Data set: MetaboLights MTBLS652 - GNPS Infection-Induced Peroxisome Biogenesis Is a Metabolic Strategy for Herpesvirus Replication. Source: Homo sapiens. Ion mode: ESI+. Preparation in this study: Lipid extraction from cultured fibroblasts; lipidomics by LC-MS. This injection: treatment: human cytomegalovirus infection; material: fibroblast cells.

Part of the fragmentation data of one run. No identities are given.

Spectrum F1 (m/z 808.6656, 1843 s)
MZ Relative
388.1667 3.2
390.0520 45.6
391.2329 61.5
392.0321 43.5
415.8333 4.0
416.8077 14.0
418.2990 16.0
419.1937 21.4
460.8333 2.2
466.3683 8.5
504.0516 10.7
506.2973 5.8
559.4167 2.2
603.2500 2.3
606.3326 11.8
607.1238 31.9
607.6610 13.5
627.9214 29.9
628.5389 9.2
639.5100 9.9
665.8334 3.8
666.3660 5.9
667.1229 56.6
667.6316 6.4
721.0000 4.4
723.2102 6.7
730.3334 3.4
749.3605 43.0
764.8600 6.6
767.3334 2.2
786.0834 2.3
790.3843 100.0

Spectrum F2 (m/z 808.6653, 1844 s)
MZ Relative
310.0833 2.9
390.1837 15.5
391.2218 61.0
392.0078 7.0
417.0416 4.9
417.8368 33.4
418.6667 2.8
419.3101 14.3
465.4167 2.3
504.2506 11.9
505.4571 6.5
506.4668 8.6
524.2771 6.7
606.1667 2.4
607.4225 27.4
608.2828 5.7
625.5427 4.9
628.1328 5.8
639.0621 41.3
665.9243 19.9
666.9427 40.6
667.5063 21.9
688.2500 2.5
691.9167 3.0
696.4188 13.9
721.3823 9.5
749.4801 36.7
762.3834 7.7
773.0483 5.2
776.0000 3.3
790.4743 100.0

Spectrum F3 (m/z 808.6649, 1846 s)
MZ Relative
292.0000 2.9
365.4462 10.6
389.7931 17.6
390.3715 9.6
391.1925 87.0
392.1917 35.5
393.1667 2.7
417.1431 8.9
418.1589 25.5
419.2465 20.6
422.4167 2.6
598.2266 10.6
607.4142 11.7
624.3727 5.9
628.4693 7.8
639.1066 14.6
650.5834 3.7
666.9768 54.2
667.6540 46.5
694.8328 15.8
695.6987 11.4
721.3724 8.2
747.3334 3.4
749.0034 78.0
749.5717 11.9
765.1302 6.3
765.8334 3.9
774.8660 7.3
781.1245 6.8
789.7634 46.8
790.2646 100.0
790.7896 18.3

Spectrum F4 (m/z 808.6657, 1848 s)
MZ Relative
292.2139 7.8
302.2105 8.4
313.0833 4.6
389.3223 13.8
390.0987 45.1
391.2727 66.2
392.0375 62.1
415.6941 11.7
417.2824 7.8
422.0833 3.5
483.1667 3.1
504.1667 3.2
505.2810 7.7
522.8333 4.2
606.4167 4.1
607.2745 53.4
628.4506 15.1
665.0834 3.2
666.1142 14.2
667.2780 67.9
720.7155 9.8
727.5834 2.9
734.0000 3.8
748.3713 12.5
749.4287 78.9
774.5834 3.8
790.1002 100.0
790.7758 19.9

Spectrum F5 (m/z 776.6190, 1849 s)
MZ Relative
370.4586 5.2
384.9878 5.4
386.2063 5.9
392.1327 20.6
464.1747 3.3
465.1268 4.1
469.1196 3.4
470.2002 3.2
506.3776 2.9
510.9492 3.8
538.2433 9.4
543.1667 2.7
591.2428 96.0
607.4512 12.7
633.2896 3.2
635.0513 13.3
635.5786 17.3
659.2498 7.0
665.4542 4.6
678.1984 6.3
679.3696 3.1
733.2411 100.0

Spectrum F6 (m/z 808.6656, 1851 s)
MZ Relative
253.9531 8.5
291.7500 4.8
292.3333 2.9
369.2010 8.8
376.2845 7.0
384.0550 7.3
388.1320 9.6
388.9167 4.2
390.1694 32.2
391.0541 100.0
392.1301 24.7
393.9167 2.6
418.2274 31.9
419.2838 7.3
439.0833 4.6
445.3333 4.7
526.3845 7.0
605.0834 4.6
607.5000 3.7
610.4927 15.0
628.3676 22.9
639.4663 30.2
645.1667 3.7
646.0367 6.0
665.0000 4.7
667.1845 77.5
719.2056 8.3
720.0447 6.7
721.0055 7.2
749.2325 44.8
762.5834 4.4
764.5438 7.7
765.1567 15.1
774.0834 2.5
789.9000 58.4
790.4530 34.8

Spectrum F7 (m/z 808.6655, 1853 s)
MZ Relative
293.1667 4.1
296.2948 8.9
389.0000 3.9
390.0930 46.8
391.2727 85.3
392.1620 24.1
417.1667 4.5
421.0833 4.2
509.8333 4.7
565.0834 3.7
571.1109 10.6
606.2794 12.4
625.2938 7.4
628.7965 12.0
639.0248 17.6
639.6221 10.2
667.3839 84.0
720.3380 24.0
721.1667 5.9
735.7500 4.0
748.9496 63.5
749.6143 10.4
764.6984 12.1
790.3041 100.0

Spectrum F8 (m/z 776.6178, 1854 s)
MZ Relative
272.9634 2.9
392.1805 22.0
443.7829 3.2
465.2928 5.0
477.9167 2.2
505.9844 9.4
524.0829 6.1
575.2469 6.4
591.1994 72.5
605.3523 12.2
606.3628 9.4
607.3467 13.3
632.3745 2.4
633.5698 13.6
634.5413 6.3
635.3017 31.4
733.1471 100.0
758.6971 5.7

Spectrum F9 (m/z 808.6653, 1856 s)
MZ Relative
381.7032 15.1
390.1251 14.6
391.1042 26.0
418.2103 17.6
580.3334 6.0
602.8334 5.0
607.4167 8.1
628.5000 5.5
646.5000 8.9
650.2910 14.6
667.2759 29.6
749.0524 50.9
765.2934 12.4
790.1690 100.0

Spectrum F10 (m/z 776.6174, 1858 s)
MZ Relative
311.1667 5.0
385.0607 44.5
390.1286 33.9
392.3264 60.8
449.6667 6.7
473.0833 7.7
478.2045 17.1
492.3697 15.5
493.3333 5.1
506.1667 7.4
572.6667 5.0
590.8333 51.9
591.3940 100.0
593.0430 15.1
607.4843 47.7
633.4748 33.3
634.4052 28.8
635.2975 63.5
713.3334 5.1
733.4254 44.7
758.5284 18.6
759.1207 17.7
759.7750 15.5

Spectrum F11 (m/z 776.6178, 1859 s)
MZ Relative
294.0297 6.9
340.8333 2.1
385.2076 9.8
391.9178 7.7
392.4209 17.6
478.2168 7.7
492.1859 12.6
493.0671 9.1
496.1667 2.4
502.0000 2.1
520.5000 2.5
524.4167 3.8
536.0833 4.0
577.3887 8.2
591.2853 96.5
606.4167 2.2
607.4739 42.2
633.1453 18.5
634.0000 2.2
634.7114 13.6
635.6264 17.5
733.1707 100.0
733.9161 9.8
744.7146 6.1
758.0435 4.8

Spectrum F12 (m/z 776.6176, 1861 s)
MZ Relative
288.3333 3.3
364.2885 10.8
369.7500 5.2
385.3394 12.1
392.2552 41.3
477.8766 7.5
492.1633 15.6
494.2500 2.7
506.5000 5.2
509.5481 8.5
510.1667 2.7
520.0000 5.1
522.3333 4.1
524.2202 13.8
538.1280 12.2
585.2072 5.7
591.0496 100.0
591.5992 41.6
605.2880 15.8
607.4459 9.7
631.3334 2.8
633.4744 45.9
634.3118 17.6
635.3002 81.1
712.5510 8.1
731.0338 11.0
733.1199 68.8
744.6667 3.6
758.1231 6.0

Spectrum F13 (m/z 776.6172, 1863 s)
MZ Relative
298.0000 2.5
307.9580 6.2
328.7962 5.8
390.2632 11.6
391.9854 33.0
453.1962 8.0
470.1266 8.6
478.0971 12.6
492.1875 33.3
509.4620 4.3
520.2917 9.6
524.4739 10.3
538.2862 6.6
591.2443 100.0
606.4167 3.1
607.4183 59.2
609.1976 15.4
620.0834 2.2
633.3376 9.5
634.0834 3.2
634.6086 6.9
635.2905 11.3
642.2500 2.7
733.3402 47.4
758.3789 17.2

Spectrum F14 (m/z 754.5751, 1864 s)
MZ Relative
266.1492 14.1
294.2004 8.1
363.2005 16.9
364.1041 100.0
391.1375 35.3
392.1012 68.1
736.2122 15.9

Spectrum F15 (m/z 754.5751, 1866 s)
MZ Relative
266.1644 14.3
294.1899 8.4
363.1170 18.6
364.0963 100.0
390.1023 2.6
391.1973 37.2
392.1167 79.6
736.2001 17.7

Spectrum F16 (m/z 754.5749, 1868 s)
MZ Relative
266.1595 12.1
294.1684 10.0
363.0981 21.6
364.0924 100.0
390.1877 3.3
391.1894 37.8
392.1391 88.9
613.1445 2.2
736.2023 16.4

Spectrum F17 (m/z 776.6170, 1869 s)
MZ Relative
238.9620 5.7
263.0352 3.6
281.0328 5.6
390.2106 9.7
392.1472 19.0
492.2917 18.6
501.7932 4.4
506.4638 5.0
520.4167 2.1
524.2062 13.3
538.2014 4.0
541.0458 3.9
560.1140 4.5
590.7228 5.3
591.3083 100.0
605.1160 4.8
606.2429 11.0
607.4558 10.8
633.0726 25.7
634.4293 8.9
635.4083 51.5
688.8831 4.3
730.6663 6.0
733.2907 24.2
738.9528 7.6
740.4429 3.5
744.8720 6.6
758.2722 7.2

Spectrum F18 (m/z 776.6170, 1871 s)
MZ Relative
266.3333 4.1
281.2766 9.1
294.3215 17.3
352.3635 8.1
385.2100 21.5
390.2000 7.8
392.2477 77.3
477.1204 7.0
478.2500 3.9
483.1667 3.5
492.2011 61.5
496.2500 3.9
504.1667 2.8
505.1667 3.3
506.2691 12.2
508.6667 3.0
510.1667 3.7
520.1545 17.0
524.3263 49.9
538.4531 8.7
548.4414 9.6
591.2298 100.0
591.7797 8.1
592.9630 7.6
607.3505 90.7
629.2534 19.4
633.3710 29.7
634.4178 37.6
635.2990 55.3
674.7908 11.0
712.8334 3.7
730.8334 3.9
732.0834 3.8
733.1417 87.4
733.7925 6.5
744.2500 4.7

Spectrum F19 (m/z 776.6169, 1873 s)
MZ Relative
266.9167 5.9
289.2500 5.7
348.3333 4.1
355.1991 10.7
385.0548 22.8
392.1976 15.0
413.1667 4.7
484.7025 11.7
492.3647 18.1
506.3063 27.7
508.4167 5.5
510.0000 4.1
520.2873 12.4
523.9244 30.3
537.9580 7.5
552.2500 4.3
591.2906 100.0
593.5314 18.2
607.3777 14.1
633.5074 9.5
634.2940 11.3
635.3192 46.8
661.0834 5.4
730.8019 10.7
733.2164 38.9

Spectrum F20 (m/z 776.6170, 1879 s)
MZ Relative
308.3744 9.0
341.0833 3.8
363.9971 16.6
369.0000 3.8
392.0732 53.6
397.1252 8.5
461.4167 3.7
478.0833 3.9
492.0516 60.9
506.0230 25.0
520.0995 14.3
523.9957 14.0
538.1453 20.7
577.5000 4.3
591.2020 100.0
593.2962 7.7
606.2500 4.3
607.4847 20.2
634.3835 66.8
635.3153 45.5
733.4232 16.3
758.1122 13.9

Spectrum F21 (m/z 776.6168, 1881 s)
MZ Relative
293.9624 7.0
347.3333 3.8
364.4167 3.2
385.1667 4.4
390.4009 15.9
392.2123 7.0
418.3333 5.2
478.4135 20.2
492.3056 16.2
506.6667 3.7
522.5000 3.7
523.9167 4.9
538.3685 24.3
591.2007 98.0
607.4152 11.3
632.5834 4.2
633.2500 3.5
634.3677 21.0
635.2148 100.0
664.7500 3.1
677.5000 3.1
686.7087 7.2
695.1667 3.0
758.1155 55.5

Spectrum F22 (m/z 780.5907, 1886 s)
MZ Relative
292.3333 3.4
294.3321 19.6
319.9587 3.8
364.1490 40.5
389.0454 25.6
390.1975 56.2
391.9871 100.0
417.2815 17.3
418.2500 2.0
474.2500 2.5
476.4167 3.3
481.9167 2.4
502.5000 2.1
540.3733 6.3
608.3005 7.5
618.5834 2.7
639.5400 14.3
762.3585 30.9

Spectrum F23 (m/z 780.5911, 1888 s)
MZ Relative
266.2930 5.9
294.2894 33.4
364.2288 35.6
389.0283 49.2
390.2180 46.0
391.1978 23.8
392.1458 100.0
417.1090 5.6
418.1188 5.0
474.0304 4.2
586.0834 2.5
609.4636 3.4
639.1258 9.5
668.7850 5.4
762.3036 31.8

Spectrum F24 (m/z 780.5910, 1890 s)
MZ Relative
266.2209 2.4
292.1790 3.3
294.1815 12.9
364.1065 13.2
389.1829 28.9
390.1793 30.6
391.1989 8.0
392.0948 100.0
417.1652 5.9
418.1132 8.0
639.0159 5.8
762.1997 13.6

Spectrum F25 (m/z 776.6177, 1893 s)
MZ Relative
281.0833 4.3
373.0833 3.8
390.2500 2.9
413.8333 4.6
492.1979 12.5
493.2500 4.0
532.8632 12.8
559.6942 12.6
590.1667 3.3
607.0834 2.8
620.4167 2.9
635.0862 12.2
646.8334 4.4
652.5414 6.4
674.5000 3.7
677.2500 6.1
719.1667 3.8
719.8633 7.3
733.1942 100.0
758.5834 3.1

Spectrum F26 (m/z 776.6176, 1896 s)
MZ Relative
294.2038 2.8
352.2788 4.6
492.2645 4.0
551.0358 2.8
577.8737 5.2
635.2155 16.6
652.4583 3.2
713.2180 4.0
733.2173 100.0
758.4457 15.2

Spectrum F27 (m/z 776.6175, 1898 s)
MZ Relative
372.4502 3.9
392.2234 14.2
393.4010 16.4
464.3333 2.4
482.7964 3.7
492.3707 3.9
520.3962 6.0
522.2919 2.9
524.0035 6.2
591.6339 3.9
629.8715 3.6
635.1974 41.6
733.0857 100.0
733.6995 8.9
758.2500 2.7

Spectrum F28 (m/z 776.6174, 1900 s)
MZ Relative
273.2928 2.1
274.2196 3.6
371.9702 2.5
392.2825 2.7
478.0479 5.8
482.9900 10.3
491.7049 2.7
506.0350 2.1
536.1208 2.8
635.1992 12.6
685.3735 2.3
732.0479 3.9
733.0746 100.0
740.6180 2.4
741.3618 3.2
757.5392 2.0
758.2588 5.7

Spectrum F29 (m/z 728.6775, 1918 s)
MZ Relative
266.0468 7.8
294.2500 5.4
317.0000 4.3
337.3333 6.2
339.2963 17.0
361.2980 12.7
362.2798 12.1
363.2500 8.1
364.1248 100.0
365.0388 8.7
368.1667 7.0
389.7159 13.1
390.2638 76.3
391.9760 53.1
420.1656 19.5
510.3751 9.7
561.3635 10.8
581.3334 5.0
587.2500 3.7
588.5834 5.1
599.4465 11.5
623.4520 12.8
625.4167 8.6
651.5834 7.4
654.1667 3.8
665.6169 24.1
710.2637 55.3
711.2500 5.8

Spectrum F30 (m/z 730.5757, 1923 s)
MZ Relative
266.3338 4.2
294.2396 12.4
339.1024 11.7
364.2077 24.8
367.2301 4.4
378.1129 6.0
392.1425 100.0
589.3321 9.7
712.2255 12.2
712.8599 4.6
